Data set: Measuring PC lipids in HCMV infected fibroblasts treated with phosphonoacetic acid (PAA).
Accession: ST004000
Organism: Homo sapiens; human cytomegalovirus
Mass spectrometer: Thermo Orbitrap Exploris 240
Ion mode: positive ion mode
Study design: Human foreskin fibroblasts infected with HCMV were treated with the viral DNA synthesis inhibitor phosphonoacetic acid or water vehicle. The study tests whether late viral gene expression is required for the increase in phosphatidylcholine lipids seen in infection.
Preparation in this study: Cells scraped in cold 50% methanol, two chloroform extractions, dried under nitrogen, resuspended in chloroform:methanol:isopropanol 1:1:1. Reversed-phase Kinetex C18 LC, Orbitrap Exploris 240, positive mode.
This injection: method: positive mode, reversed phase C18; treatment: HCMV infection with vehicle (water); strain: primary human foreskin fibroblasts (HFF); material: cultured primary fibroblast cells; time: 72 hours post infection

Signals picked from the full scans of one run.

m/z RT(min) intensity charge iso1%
205.0859 14.08 6.8e4 - -
1517.4691 14.09 4.9e5 1 96
856.7904 14.09 4.8e5 1 67
1171.0364 14.09 1.8e5 1 73
899.8410 14.09 1.5e5 - -
1523.4298 14.09 1.3e5 - -
898.8374 14.09 1.1e5 - -
540.4464 14.09 7.9e4 - -
807.7705 14.11 7.3e5 1 60
801.6882 14.11 4.1e5 1 60
1175.9913 14.11 3.1e5 1 80
1549.4427 14.11 2.8e5 - -
1049.0192 14.11 2.1e5 1 82
763.7326 14.11 1.8e5 - -
1006.9739 14.11 1.6e5 1 64
921.6898 14.11 1.5e5 1 60
338.2842 14.11 1.2e5 - -
682.4863 14.11 9.0e4 - -
262.1519 14.11 6.9e4 - -
964.9265 14.12 5.0e5 1 64
1035.0017 14.12 1.9e5 1 46
443.2198 14.12 1.9e5 - -
640.2977 14.12 1.4e5 - -
1020.9898 14.12 1.3e5 - -
712.4866 14.12 8.2e4 - -
1278.8543 14.14 2.6e5 1 39
1277.3531 14.14 1.9e5 1 114
653.6745 14.14 1.8e5 - -
217.1071 14.14 6.6e4 - -
761.2205 14.16 1.6e5 - -
995.8972 14.16 1.0e5 - -
1075.0353 14.17 5.6e5 1 63
1032.9892 14.17 4.2e5 1 75
1047.0047 14.17 2.6e5 1 61
848.8216 14.17 1.8e5 1 70
512.4156 14.17 1.2e5 - -
738.5493 14.17 1.0e5 - -
221.1173 14.17 9.2e4 - -
236.1726 14.17 8.6e4 - -
863.8405 14.17 8.1e4 - -
